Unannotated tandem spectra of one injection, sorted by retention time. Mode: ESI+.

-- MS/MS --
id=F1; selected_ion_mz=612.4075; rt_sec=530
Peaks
109.1013 (1),
115.0764 (1),
117.0889 (5),
118.0923 (1),
175.1313 (2),
233.1713 (1),
255.1515 (1),
313.1991 (1),
331.2021 (1),
335.2467 (1),
371.2375 (1),
389.2471 (1),
429.2758 (1),
447.2850 (1),
545.3704 (1),
609.4059 (1),
609.8845 (1),
612.4067 (100)

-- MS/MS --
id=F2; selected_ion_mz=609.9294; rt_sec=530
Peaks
115.0754 (15),
117.0901 (91),
133.0863 (10),
157.1223 (19),
175.1324 (100),
176.1319 (16),
186.1136 (11),
233.1728 (59),
234.1756 (14),
283.2636 (10),
313.1950 (22),
331.1993 (21),
371.2340 (14),
389.2486 (27),
447.2904 (26),
487.3280 (13),
505.3273 (21),
546.3687 (11)

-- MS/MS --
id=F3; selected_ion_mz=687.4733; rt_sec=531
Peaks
184.0718 (1),
319.2205 (1),
333.2012 (1),
335.2162 (7),
336.2170 (1),
337.2349 (2),
375.2479 (1),
389.2238 (1),
391.2399 (3),
392.2451 (2),
393.2558 (1),
547.4320 (1),
548.3712 (1),
561.3695 (1),
684.4448 (6),
685.4577 (17),
687.4725 (100)

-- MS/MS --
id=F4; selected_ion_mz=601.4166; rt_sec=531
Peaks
99.0782 (11),
115.0749 (12),
117.0899 (100),
157.1085 (10),
175.1304 (43),
233.1715 (17),
255.1537 (13),
291.2117 (11),
313.1965 (16),
331.2025 (17),
371.2359 (15),
389.2485 (19),
429.2816 (10),
447.2899 (24),
487.3192 (13),
505.3293 (19),
563.3768 (15),
601.4175 (27)

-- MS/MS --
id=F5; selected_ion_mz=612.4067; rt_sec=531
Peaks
59.0515 (1),
117.0898 (4),
118.0926 (1),
175.1318 (4),
186.1208 (1),
233.1742 (2),
255.1540 (1),
283.2612 (1),
313.1939 (1),
331.2039 (1),
371.2396 (1),
389.2487 (2),
447.2942 (1),
487.3167 (1),
505.3268 (1),
563.3682 (1),
609.8979 (1),
612.4078 (100)

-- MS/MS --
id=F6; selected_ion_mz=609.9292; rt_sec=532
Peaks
99.0805 (23),
117.0897 (100),
133.0830 (18),
157.1019 (28),
175.1313 (83),
186.1230 (28),
233.1725 (56),
255.1521 (23),
283.2605 (56),
284.2650 (18),
313.1979 (28),
331.2050 (28),
371.2374 (24),
389.2450 (39),
429.2787 (17),
447.2857 (36),
545.3646 (16),
563.3677 (33)

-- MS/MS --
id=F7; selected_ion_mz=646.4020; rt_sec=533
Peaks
95.0857 (5),
109.1018 (3),
121.1010 (3),
157.1005 (3),
175.1075 (3),
184.0700 (3),
193.1203 (19),
194.1200 (4),
236.1614 (7),
239.2356 (6),
267.1554 (3),
277.2133 (4),
313.2723 (3),
335.2545 (3),
505.3845 (100),
506.3881 (36),
507.3887 (5),
646.4053 (3)

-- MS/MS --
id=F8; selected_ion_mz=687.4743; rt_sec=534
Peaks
184.0715 (2),
319.2230 (1),
333.2014 (1),
335.2161 (7),
336.2203 (2),
375.2481 (1),
391.2416 (4),
392.2474 (1),
545.4516 (1),
547.3569 (1),
684.4421 (2),
685.4565 (15),
685.9554 (1),
687.4741 (100)

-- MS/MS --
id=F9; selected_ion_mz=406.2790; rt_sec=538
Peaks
60.0831 (1),
86.0962 (6),
93.0711 (1),
104.1048 (2),
107.0783 (2),
120.0796 (2),
121.0974 (2),
124.9976 (16),
134.0936 (2),
166.0602 (2),
184.0715 (100),
185.0758 (7),
222.1453 (3),
250.1752 (1),
283.2599 (16),
284.2631 (3),
337.2678 (2),
366.2586 (2)

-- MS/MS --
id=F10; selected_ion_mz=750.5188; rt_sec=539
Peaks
184.0714 (52),
239.2334 (20),
277.2138 (26),
279.2288 (33),
313.2705 (84),
314.2751 (21),
353.2647 (20),
467.3682 (67),
507.4003 (89),
508.4005 (30),
589.4773 (100),
590.4800 (47),
591.4894 (37),
607.4866 (30),
608.4876 (20),
609.5015 (56),
610.5068 (25),
611.4621 (21)

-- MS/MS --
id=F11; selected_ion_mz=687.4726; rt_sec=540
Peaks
117.0886 (1),
124.9988 (1),
184.0715 (46),
185.0730 (3),
317.2053 (2),
319.2183 (1),
333.1993 (1),
335.2162 (4),
336.2227 (1),
337.2273 (1),
373.2361 (1),
391.2393 (2),
547.3531 (1),
587.3823 (1),
684.4431 (2),
685.4573 (47),
685.9569 (2),
687.4733 (100)

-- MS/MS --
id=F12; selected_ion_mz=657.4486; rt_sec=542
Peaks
59.0501 (4),
117.0891 (16),
132.0961 (3),
133.0870 (5),
157.1224 (6),
175.1319 (9),
184.0730 (5),
233.1760 (7),
269.1674 (5),
293.2064 (4),
309.2709 (3),
311.2544 (4),
311.2887 (3),
429.2798 (3),
654.4277 (3),
655.4266 (52),
655.9260 (29),
657.4468 (100)

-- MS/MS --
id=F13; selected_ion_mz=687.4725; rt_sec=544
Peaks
184.0703 (4),
317.2085 (1),
335.2163 (6),
336.2194 (2),
373.2318 (1),
391.2421 (5),
684.4469 (2),
685.4584 (100),
687.4725 (58)

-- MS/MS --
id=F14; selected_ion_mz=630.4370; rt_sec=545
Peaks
115.0741 (13),
117.0894 (100),
157.1020 (15),
157.1192 (15),
175.1311 (50),
176.1367 (10),
233.1715 (26),
255.1539 (11),
291.2120 (10),
313.1956 (19),
331.2065 (12),
371.2339 (14),
389.2475 (35),
429.2780 (10),
447.2869 (25),
505.3312 (19),
563.3732 (13),
621.4101 (16)

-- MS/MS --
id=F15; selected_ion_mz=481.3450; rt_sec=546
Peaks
184.0700 (3),
479.3366 (2),
481.3455 (100)

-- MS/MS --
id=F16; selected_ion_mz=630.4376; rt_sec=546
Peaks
99.0800 (15),
115.0735 (20),
117.0901 (100),
157.1192 (17),
175.1303 (55),
176.1343 (17),
233.1714 (39),
313.1973 (16),
331.2072 (14),
389.2455 (43),
390.2484 (20),
429.2771 (17),
447.2857 (46),
448.2902 (19),
505.3268 (40),
563.3688 (33),
621.4122 (32),
622.4229 (19)

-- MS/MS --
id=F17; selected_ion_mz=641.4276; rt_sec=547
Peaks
115.0746 (2),
117.0887 (3),
157.1021 (1),
175.1296 (2),
186.1214 (1),
233.1736 (1),
255.1570 (1),
303.1358 (2),
331.2065 (1),
371.2322 (1),
389.2469 (2),
447.2875 (2),
505.3269 (2),
563.3743 (2),
621.4101 (1),
638.4161 (1),
639.4366 (3),
641.4274 (100)

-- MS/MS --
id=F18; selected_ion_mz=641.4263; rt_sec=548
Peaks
115.0754 (1),
117.0889 (3),
157.1008 (2),
157.1185 (2),
175.1317 (3),
186.1277 (1),
233.1713 (1),
303.1382 (4),
313.1979 (2),
331.2018 (1),
389.2512 (3),
445.2749 (1),
447.2856 (2),
505.3271 (3),
506.3344 (1),
563.3704 (2),
621.4119 (2),
641.4268 (100)

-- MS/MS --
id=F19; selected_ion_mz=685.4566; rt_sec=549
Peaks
184.0720 (3),
227.1221 (2),
229.1410 (4),
269.1715 (3),
277.2137 (3),
317.2046 (4),
335.2190 (4),
337.2697 (10),
338.2737 (2),
351.2506 (3),
353.2241 (4),
373.2321 (2),
391.2418 (3),
409.2530 (2),
491.3675 (4),
531.3979 (4),
683.4437 (4),
685.4573 (100)

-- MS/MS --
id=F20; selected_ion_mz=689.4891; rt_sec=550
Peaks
117.0897 (2),
175.1315 (1),
184.0721 (3),
277.2156 (1),
335.2134 (2),
336.2218 (1),
337.2696 (1),
353.2269 (3),
354.2331 (1),
391.2399 (1),
409.2517 (2),
410.2539 (1),
589.4657 (1),
590.4758 (1),
685.4566 (2),
686.4614 (26),
687.4721 (51),
689.4886 (100)

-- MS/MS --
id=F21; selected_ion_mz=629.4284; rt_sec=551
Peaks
99.0798 (13),
115.0739 (100),
117.0900 (29),
157.1229 (15),
173.1147 (13),
175.1311 (21),
311.1799 (18),
337.2684 (21),
387.2309 (40),
388.2368 (13),
445.2706 (32),
503.3174 (27),
561.3536 (13),
619.3954 (14),
620.3984 (13),
626.4072 (32),
626.9076 (15),
627.4367 (90)

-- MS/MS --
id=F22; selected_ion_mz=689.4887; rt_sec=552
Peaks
117.0912 (3),
175.1292 (2),
184.0715 (3),
317.2043 (1),
319.2171 (1),
335.2156 (4),
336.2207 (1),
351.2167 (1),
353.2299 (2),
373.2283 (1),
375.2415 (1),
391.2411 (4),
409.2570 (1),
589.4619 (1),
685.4541 (3),
686.4606 (25),
687.4714 (68),
689.4877 (100)

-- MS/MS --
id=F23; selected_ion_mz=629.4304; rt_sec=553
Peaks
97.0648 (3),
99.0800 (3),
115.0749 (19),
117.0892 (4),
157.1226 (3),
175.1294 (3),
311.1761 (3),
329.1964 (3),
369.2221 (3),
387.2286 (6),
445.2715 (6),
446.2713 (3),
503.3138 (5),
561.3512 (4),
619.4014 (4),
626.4310 (6),
627.4383 (100),
629.4390 (7)

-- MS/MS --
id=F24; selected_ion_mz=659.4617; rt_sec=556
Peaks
117.0910 (100),
157.1006 (14),
157.1206 (12),
175.1314 (54),
233.1746 (31),
255.1559 (14),
291.2139 (12),
313.1971 (18),
313.2721 (13),
331.2066 (17),
389.2483 (26),
447.2913 (22),
505.3339 (14),
563.3823 (14),
621.4119 (15),
656.4710 (16),
657.4548 (17),
659.4582 (12)

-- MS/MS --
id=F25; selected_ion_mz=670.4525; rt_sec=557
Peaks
117.0899 (4),
157.1032 (1),
175.1328 (3),
186.1234 (1),
233.1743 (2),
255.1501 (1),
313.1997 (1),
319.2239 (1),
353.2678 (1),
375.2477 (1),
389.2484 (2),
447.2902 (1),
505.3337 (1),
563.3694 (1),
621.4105 (1),
667.4499 (5),
668.4581 (2),
670.4527 (100)

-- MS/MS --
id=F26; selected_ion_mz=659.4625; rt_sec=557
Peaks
99.0796 (16),
115.0751 (16),
117.0907 (100),
157.1217 (20),
175.1322 (47),
233.1736 (24),
255.1560 (11),
313.1960 (21),
313.2733 (12),
331.2087 (15),
371.2411 (11),
389.2496 (26),
447.2935 (24),
487.3244 (13),
505.3308 (22),
563.3766 (16),
621.4177 (22),
657.4517 (12)

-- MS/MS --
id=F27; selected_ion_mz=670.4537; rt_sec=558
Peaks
117.0912 (4),
157.1042 (1),
175.1324 (2),
186.1239 (1),
233.1735 (1),
313.1974 (1),
331.2086 (1),
353.2698 (1),
371.2478 (1),
375.2495 (1),
389.2462 (1),
447.2940 (2),
505.3351 (1),
563.3655 (1),
621.4189 (1),
667.4504 (3),
668.4448 (1),
670.4533 (100)

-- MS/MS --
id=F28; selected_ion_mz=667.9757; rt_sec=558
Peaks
99.0807 (18),
117.0903 (100),
157.1011 (26),
157.1232 (17),
175.1318 (69),
176.1359 (21),
186.1234 (28),
233.1725 (41),
313.1977 (17),
353.2694 (18),
371.2433 (17),
389.2471 (33),
447.2957 (35),
505.3351 (25),
563.3768 (17),
621.4169 (26),
664.4894 (43),
665.4902 (22)

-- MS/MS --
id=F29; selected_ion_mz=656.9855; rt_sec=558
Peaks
99.0815 (21),
115.0763 (20),
117.0909 (100),
157.1046 (15),
157.1188 (19),
175.1315 (72),
233.1734 (29),
313.1975 (28),
331.2067 (21),
371.2393 (21),
389.2491 (46),
447.2933 (39),
505.3339 (43),
563.3746 (32),
621.4177 (28),
654.7534 (46),
655.0916 (49),
655.4269 (55)

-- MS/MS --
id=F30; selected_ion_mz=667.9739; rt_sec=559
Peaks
115.0749 (35),
117.0905 (100),
157.1045 (40),
175.1315 (79),
186.1236 (43),
233.1744 (47),
319.2228 (52),
335.2542 (24),
375.2502 (71),
389.2510 (53),
447.2939 (46),
505.3269 (49),
613.4835 (24),
621.4169 (24),
664.4252 (31),
664.4816 (41),
664.7615 (21),
665.4805 (26)

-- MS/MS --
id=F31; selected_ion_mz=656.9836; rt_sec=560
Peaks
99.0803 (16),
108.0874 (15),
115.0763 (40),
117.0907 (100),
157.1220 (21),
175.1328 (63),
233.1738 (24),
313.1942 (30),
313.2711 (19),
331.2048 (28),
389.2495 (48),
447.2892 (42),
505.3311 (49),
563.3736 (40),
621.4166 (38),
654.7570 (28),
655.0923 (22),
655.4265 (66)

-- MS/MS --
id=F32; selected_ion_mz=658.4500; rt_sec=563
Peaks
115.0743 (52),
117.0898 (28),
157.1190 (11),
175.1313 (19),
231.1528 (8),
233.1725 (11),
311.1794 (10),
313.2702 (29),
387.2337 (26),
389.2470 (21),
445.2758 (21),
447.2904 (12),
503.3172 (13),
561.3561 (12),
619.4012 (13),
655.4335 (100),
655.9326 (9),
656.4376 (47)

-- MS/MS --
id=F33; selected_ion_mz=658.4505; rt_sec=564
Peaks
115.0744 (31),
117.0894 (9),
157.1214 (5),
173.1150 (6),
269.1749 (5),
311.1828 (7),
313.2698 (23),
314.2721 (5),
387.2296 (15),
389.2464 (4),
445.2708 (10),
467.3737 (6),
503.3161 (12),
507.3987 (5),
561.3547 (14),
619.4004 (8),
655.4326 (100),
656.4359 (40)

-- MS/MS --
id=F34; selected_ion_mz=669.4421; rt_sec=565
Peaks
115.0741 (5),
117.0905 (5),
175.1296 (3),
185.1114 (1),
233.1698 (2),
319.2205 (2),
353.2281 (4),
354.2239 (1),
375.2474 (2),
387.2300 (2),
409.2528 (2),
445.2760 (3),
613.4771 (1),
619.3912 (2),
665.4913 (7),
666.4927 (59),
667.4962 (17),
669.4415 (100)

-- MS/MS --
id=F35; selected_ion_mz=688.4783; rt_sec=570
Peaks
115.0742 (20),
117.0906 (100),
157.1202 (17),
175.1313 (72),
233.1724 (31),
313.1958 (24),
339.2848 (37),
353.2270 (22),
389.2454 (33),
429.2774 (16),
447.2896 (36),
505.3294 (33),
563.3770 (19),
621.4061 (23),
679.4502 (20),
685.4605 (55),
686.4674 (25),
688.4748 (28)

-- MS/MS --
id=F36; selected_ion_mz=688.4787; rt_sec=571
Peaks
117.0901 (100),
175.1323 (73),
233.1711 (45),
313.1963 (28),
339.2870 (70),
353.2263 (31),
389.2484 (56),
409.2480 (20),
447.2879 (40),
493.3849 (28),
505.3290 (31),
533.4161 (26),
563.3719 (28),
621.4125 (34),
679.4523 (29),
685.4600 (97),
686.4603 (42),
688.4794 (62)

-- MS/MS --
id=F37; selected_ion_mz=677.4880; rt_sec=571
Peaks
87.0445 (33),
99.0800 (29),
101.0605 (16),
108.0848 (59),
115.0758 (44),
117.0903 (100),
137.1047 (21),
157.1220 (46),
166.1256 (17),
175.1312 (89),
184.0719 (12),
233.1724 (36),
291.2126 (11),
425.3081 (11),
507.3895 (11),
674.4435 (21),
674.4916 (23),
675.4852 (14)

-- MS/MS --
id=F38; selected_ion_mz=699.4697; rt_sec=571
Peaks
115.0755 (1),
117.0901 (5),
157.1047 (1),
175.1300 (3),
184.0732 (1),
186.1235 (2),
233.1737 (2),
331.2074 (2),
389.2481 (2),
429.2785 (1),
447.2870 (2),
448.2913 (1),
505.3290 (3),
563.3693 (2),
621.4122 (2),
679.4600 (2),
680.4550 (1),
699.4702 (100)

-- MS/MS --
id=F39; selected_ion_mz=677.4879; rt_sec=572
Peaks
59.0516 (13),
87.0435 (40),
99.0799 (32),
101.0603 (22),
108.0852 (59),
115.0746 (47),
117.0906 (100),
137.1052 (24),
157.1203 (55),
166.1287 (14),
175.1308 (65),
184.0735 (10),
233.1723 (31),
275.1977 (10),
309.2744 (9),
674.4979 (36),
675.4520 (14),
675.4966 (13)

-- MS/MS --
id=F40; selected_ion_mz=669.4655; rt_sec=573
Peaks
101.0603 (1),
157.1185 (1),
278.2210 (1),
317.2050 (7),
318.2063 (2),
373.2312 (4),
374.2356 (1),
375.2452 (1),
622.0262 (1),
666.4907 (2),
667.4443 (3),
669.4658 (100)

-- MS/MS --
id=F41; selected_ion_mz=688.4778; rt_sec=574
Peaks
115.0745 (34),
117.0899 (15),
175.1313 (12),
233.1743 (9),
277.2121 (8),
335.2169 (23),
339.2858 (12),
387.2317 (12),
389.2483 (12),
391.2408 (11),
445.2741 (11),
447.2868 (12),
493.3862 (8),
503.3160 (10),
677.4373 (8),
685.4667 (33),
686.4640 (12),
688.4781 (100)

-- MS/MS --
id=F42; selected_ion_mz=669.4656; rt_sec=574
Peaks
101.0599 (1),
115.0743 (1),
133.1019 (1),
277.2126 (1),
317.2044 (9),
318.2095 (1),
319.2110 (1),
335.2575 (1),
337.2671 (1),
373.2334 (5),
374.2342 (1),
375.2472 (1),
613.4678 (1),
622.0233 (1),
651.4612 (1),
666.4811 (2),
667.4491 (33),
669.4653 (100)

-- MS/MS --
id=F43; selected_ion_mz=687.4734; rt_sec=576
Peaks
115.0749 (52),
117.0891 (19),
157.1228 (8),
173.1156 (9),
175.1332 (17),
233.1738 (9),
311.1810 (10),
329.1927 (8),
335.2180 (8),
387.2294 (19),
445.2720 (21),
503.3148 (14),
561.3578 (10),
619.3972 (12),
677.4393 (8),
684.4436 (7),
685.4603 (20),
687.4739 (100)

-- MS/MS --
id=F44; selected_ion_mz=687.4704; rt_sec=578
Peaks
99.0793 (10),
115.0746 (58),
117.0901 (35),
157.1201 (14),
175.1301 (43),
233.1700 (11),
311.1815 (15),
329.1931 (11),
387.2320 (37),
445.2741 (23),
503.3132 (25),
561.3527 (16),
589.4781 (11),
619.4006 (20),
677.4395 (17),
684.4496 (11),
685.4596 (64),
687.4732 (100)

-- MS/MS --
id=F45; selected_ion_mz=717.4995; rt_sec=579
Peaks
115.0753 (5),
117.0906 (18),
157.1014 (3),
175.1313 (16),
184.0715 (100),
185.0751 (6),
233.1708 (8),
261.2180 (3),
313.1960 (4),
313.2732 (3),
317.2441 (4),
389.2478 (3),
447.2903 (4),
563.3705 (3),
573.4829 (46),
574.4857 (21),
575.4938 (5),
679.4545 (3)

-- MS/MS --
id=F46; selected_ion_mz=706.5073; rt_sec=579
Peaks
59.0515 (13),
87.0431 (11),
99.0787 (20),
101.0588 (15),
108.0845 (17),
115.0757 (15),
117.0903 (100),
146.1130 (12),
157.1202 (20),
175.1311 (60),
176.1345 (16),
184.0703 (27),
233.1732 (32),
277.2120 (8),
467.3724 (11),
611.4615 (9),
703.4679 (15),
703.6357 (12)

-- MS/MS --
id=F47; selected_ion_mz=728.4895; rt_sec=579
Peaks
117.0902 (7),
175.1315 (4),
179.1404 (2),
184.0719 (3),
186.1253 (3),
233.1726 (3),
277.2126 (5),
313.2700 (3),
351.2521 (3),
389.2485 (2),
571.4695 (6),
572.4708 (2),
573.4808 (9),
574.4868 (2),
589.4780 (25),
590.4807 (8),
591.4886 (2),
728.4905 (100)

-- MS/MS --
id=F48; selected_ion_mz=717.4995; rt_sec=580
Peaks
115.0750 (6),
117.0903 (29),
157.1221 (6),
175.1315 (27),
184.0712 (100),
186.1215 (6),
233.1728 (10),
309.2750 (10),
313.1967 (7),
323.2936 (5),
331.2038 (5),
371.2343 (5),
389.2458 (9),
447.2938 (5),
505.3310 (5),
573.4835 (16),
574.4857 (6),
621.4094 (5)

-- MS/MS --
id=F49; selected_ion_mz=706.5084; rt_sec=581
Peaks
87.0450 (13),
99.0807 (12),
108.0850 (29),
115.0750 (20),
117.0896 (100),
137.1074 (10),
146.1127 (7),
157.1222 (23),
158.1227 (5),
175.1306 (69),
184.0724 (15),
233.1716 (32),
234.1746 (5),
277.2134 (6),
291.2121 (9),
309.2233 (6),
339.2862 (8),
703.4559 (6)

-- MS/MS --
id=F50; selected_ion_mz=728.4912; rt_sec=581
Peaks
117.0900 (5),
175.1309 (3),
184.0721 (3),
186.1219 (2),
233.1729 (1),
277.2111 (3),
313.2712 (1),
389.2494 (2),
447.2880 (2),
563.3682 (1),
571.4637 (2),
573.4807 (2),
589.4800 (10),
590.4779 (4),
591.4850 (1),
621.4099 (2),
629.4728 (1),
728.4901 (100)

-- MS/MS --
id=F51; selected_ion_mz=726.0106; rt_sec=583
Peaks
115.0752 (26),
117.0904 (71),
157.1201 (17),
175.1310 (62),
184.0716 (29),
186.1217 (33),
233.1720 (39),
277.2124 (40),
291.2135 (22),
339.2879 (17),
389.2474 (37),
447.2876 (28),
505.3318 (26),
563.3738 (17),
589.4792 (100),
590.4807 (23),
621.4118 (20),
679.4531 (19)

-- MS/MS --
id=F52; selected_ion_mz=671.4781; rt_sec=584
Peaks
101.0588 (6),
115.0729 (2),
117.0904 (4),
133.0861 (2),
157.1194 (2),
175.1347 (1),
233.1707 (1),
262.2205 (2),
319.2166 (4),
335.2518 (1),
336.2581 (1),
375.2455 (6),
668.4459 (5),
668.7592 (2),
669.0956 (2),
669.4612 (19),
669.9446 (2),
671.4775 (100)

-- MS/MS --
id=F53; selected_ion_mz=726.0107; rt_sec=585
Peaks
115.0748 (21),
117.0894 (32),
157.0995 (6),
157.1191 (7),
175.1313 (26),
184.0727 (10),
186.1194 (10),
233.1720 (12),
277.2133 (40),
291.2154 (10),
389.2479 (13),
447.2836 (9),
505.3293 (13),
563.3690 (10),
589.4766 (100),
590.4771 (26),
679.4536 (8),
723.4896 (9)

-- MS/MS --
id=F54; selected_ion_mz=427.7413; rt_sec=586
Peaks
81.0675 (5),
109.1004 (100),
110.1037 (10),
124.9973 (15),
130.9983 (7),
158.9919 (4),
163.0148 (13),
174.9868 (8),
176.9839 (5),
181.0234 (6),
184.0723 (36),
185.0110 (8),
189.0039 (19),
190.9993 (6),
199.0004 (6),
203.0181 (8),
205.0128 (4),
267.2670 (4)

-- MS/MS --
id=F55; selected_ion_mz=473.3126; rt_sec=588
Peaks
147.1150 (2),
229.0966 (1),
249.0642 (19),
250.0698 (3),
305.1265 (54),
306.1295 (8),
307.1347 (1),
361.1053 (2),
361.1884 (100),
362.1931 (26),
363.1967 (3),
417.2501 (20),
418.2553 (6),
419.2617 (1),
473.3111 (4)

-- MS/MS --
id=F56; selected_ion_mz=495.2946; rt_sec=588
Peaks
184.0652 (1),
242.2754 (1),
306.1362 (1),
362.1940 (1),
418.2506 (1),
419.2611 (1),
492.5424 (1),
493.3448 (1),
495.2941 (100)

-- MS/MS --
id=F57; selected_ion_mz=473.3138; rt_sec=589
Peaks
249.0649 (27),
250.0680 (5),
305.1252 (48),
306.1307 (11),
361.1883 (100),
362.1948 (26),
417.2513 (20),
418.2552 (7),
471.3740 (4)

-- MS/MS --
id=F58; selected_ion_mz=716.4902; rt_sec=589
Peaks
115.0742 (22),
117.0904 (10),
157.1210 (5),
175.1300 (7),
184.0710 (9),
282.2747 (11),
387.2296 (8),
445.2691 (9),
503.3134 (8),
561.3583 (6),
619.3958 (4),
677.4379 (6),
712.7913 (13),
713.1265 (33),
713.5089 (100),
713.7925 (12),
714.1279 (4),
714.5120 (50)

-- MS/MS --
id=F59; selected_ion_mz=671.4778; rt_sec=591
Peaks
101.0592 (2),
117.0903 (1),
317.2062 (3),
319.2210 (2),
335.2167 (7),
337.2695 (1),
373.2316 (3),
375.2432 (1),
391.2420 (2),
668.4489 (1),
668.7629 (1),
669.1030 (1),
669.4669 (100),
671.4778 (98)

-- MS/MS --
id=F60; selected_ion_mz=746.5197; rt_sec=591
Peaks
99.0788 (15),
115.0738 (13),
117.0898 (100),
157.1176 (18),
175.1311 (69),
184.0715 (25),
186.1209 (19),
233.1720 (36),
291.2125 (17),
313.1939 (12),
331.2060 (12),
389.2473 (19),
429.2721 (12),
447.2884 (13),
505.3275 (13),
563.3708 (12),
737.4973 (14),
743.4908 (15)

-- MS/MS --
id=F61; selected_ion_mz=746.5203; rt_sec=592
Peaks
115.0744 (16),
117.0897 (100),
157.1021 (13),
157.1207 (21),
175.1304 (63),
184.0707 (13),
186.1228 (18),
233.1725 (51),
309.2762 (77),
313.1973 (16),
389.2467 (18),
429.2790 (19),
447.2892 (19),
505.3290 (18),
563.3734 (12),
737.4925 (15),
742.9825 (13),
743.4932 (13)

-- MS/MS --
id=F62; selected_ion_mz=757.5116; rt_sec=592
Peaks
117.0900 (5),
175.1312 (4),
184.0716 (14),
186.1222 (2),
233.1711 (2),
277.2124 (3),
313.1953 (1),
337.2696 (3),
389.2469 (2),
505.3286 (1),
599.4973 (2),
600.5026 (1),
615.4925 (12),
616.4940 (5),
617.5071 (6),
618.5123 (3),
755.5195 (49),
757.5107 (100)

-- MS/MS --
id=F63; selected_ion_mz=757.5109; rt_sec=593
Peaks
117.0898 (5),
175.1306 (4),
184.0712 (12),
186.1203 (2),
233.1725 (2),
277.2122 (2),
306.2755 (1),
337.2676 (2),
389.2463 (1),
447.2894 (2),
505.3311 (1),
599.4977 (1),
615.4919 (5),
616.4942 (1),
617.5057 (5),
618.5125 (2),
755.5193 (21),
757.5106 (100)

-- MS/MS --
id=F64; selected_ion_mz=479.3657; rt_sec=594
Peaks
197.1120 (4),
291.1118 (1),
347.1710 (1),
477.3517 (2),
479.3653 (100)

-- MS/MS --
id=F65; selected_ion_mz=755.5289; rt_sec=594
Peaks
115.0743 (16),
117.0901 (53),
157.1031 (18),
175.1310 (46),
184.0713 (100),
186.1214 (24),
233.1727 (25),
323.2909 (51),
324.2952 (18),
337.2686 (21),
389.2443 (19),
447.2894 (27),
505.3316 (18),
599.4966 (15),
615.4920 (43),
616.4968 (17),
617.5062 (38),
755.5177 (59)

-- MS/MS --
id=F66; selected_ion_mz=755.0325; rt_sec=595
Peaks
115.0751 (22),
117.0903 (55),
157.1018 (19),
175.1304 (45),
184.0709 (100),
186.1227 (22),
233.1713 (25),
323.2910 (21),
389.2440 (18),
447.2882 (19),
505.3303 (16),
563.3696 (13),
611.4603 (14),
615.4902 (22),
617.5035 (14),
621.4088 (12),
679.4520 (11),
737.4911 (13)

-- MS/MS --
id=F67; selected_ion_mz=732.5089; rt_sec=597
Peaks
95.0854 (5),
117.0901 (9),
175.1315 (6),
239.2346 (10),
261.2191 (9),
279.2283 (14),
313.2708 (22),
322.2720 (8),
335.2561 (9),
353.2658 (7),
491.4048 (14),
492.4062 (6),
573.4827 (60),
574.4860 (27),
575.4917 (8),
591.4924 (100),
592.4952 (43),
593.4959 (9)

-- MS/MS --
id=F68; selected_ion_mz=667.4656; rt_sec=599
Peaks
99.0798 (7),
117.0904 (11),
157.1193 (15),
161.1312 (8),
323.2886 (12),
335.2177 (17),
337.2707 (17),
338.2739 (7),
339.2844 (7),
351.2465 (7),
491.3569 (8),
571.4683 (11),
663.7513 (10),
664.0837 (23),
664.4714 (82),
664.9401 (21),
665.4827 (40),
667.4677 (100)

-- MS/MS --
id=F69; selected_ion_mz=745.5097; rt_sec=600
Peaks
115.0744 (100),
117.0899 (66),
175.1320 (43),
184.0701 (32),
185.1140 (25),
233.1721 (26),
262.2505 (59),
387.2307 (40),
414.2109 (27),
445.2737 (39),
503.3137 (34),
534.4846 (24),
561.3519 (26),
619.3987 (25),
742.4980 (28),
742.9871 (23),
743.5195 (66),
745.5198 (30)

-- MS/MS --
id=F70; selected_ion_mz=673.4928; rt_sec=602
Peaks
335.2154 (9),
336.2231 (2),
337.2305 (4),
338.2311 (1),
391.2386 (3),
393.2577 (3),
670.4599 (4),
671.4768 (100),
673.4931 (95)

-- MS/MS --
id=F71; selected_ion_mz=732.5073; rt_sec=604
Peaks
109.1002 (5),
239.2341 (11),
261.2177 (13),
279.2273 (10),
282.2763 (5),
313.2691 (18),
322.2711 (9),
335.2542 (6),
353.2649 (7),
467.3675 (9),
491.4043 (8),
573.4802 (42),
574.4853 (17),
575.4915 (7),
591.4918 (100),
592.4944 (44),
593.4969 (8),
635.4585 (12)

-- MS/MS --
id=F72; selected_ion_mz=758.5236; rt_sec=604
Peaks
184.0721 (15),
261.2179 (11),
265.2494 (9),
279.2284 (14),
306.2745 (11),
308.2906 (8),
322.2690 (8),
339.2853 (21),
517.4200 (15),
599.4968 (54),
600.5002 (25),
601.5071 (15),
617.5064 (100),
618.5108 (48),
619.5147 (8),
756.4990 (36),
757.0012 (32),
758.5159 (6)

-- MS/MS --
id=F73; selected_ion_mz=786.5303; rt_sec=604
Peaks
115.0735 (1),
117.0904 (4),
157.1007 (1),
175.1310 (4),
184.0711 (5),
186.1216 (2),
215.1448 (1),
233.1723 (2),
313.1959 (1),
371.2385 (1),
389.2449 (1),
447.2899 (1),
505.3314 (1),
613.4718 (1),
679.4529 (1),
737.4977 (1),
784.0310 (1),
786.5291 (100)

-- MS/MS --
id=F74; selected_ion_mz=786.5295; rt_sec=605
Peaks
115.0758 (1),
117.0896 (4),
175.1308 (3),
184.0721 (5),
186.1221 (2),
215.1433 (1),
233.1720 (1),
291.2119 (1),
313.1978 (1),
389.2469 (1),
447.2883 (1),
505.3282 (1),
563.3700 (1),
621.4097 (1),
679.4514 (1),
737.4944 (1),
784.5260 (1),
786.5298 (100)

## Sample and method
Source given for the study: food metagenome
Acquired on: maXis
Method: dilution 1x
Material: soylent
Project: GFOP - subsets - Qemistree
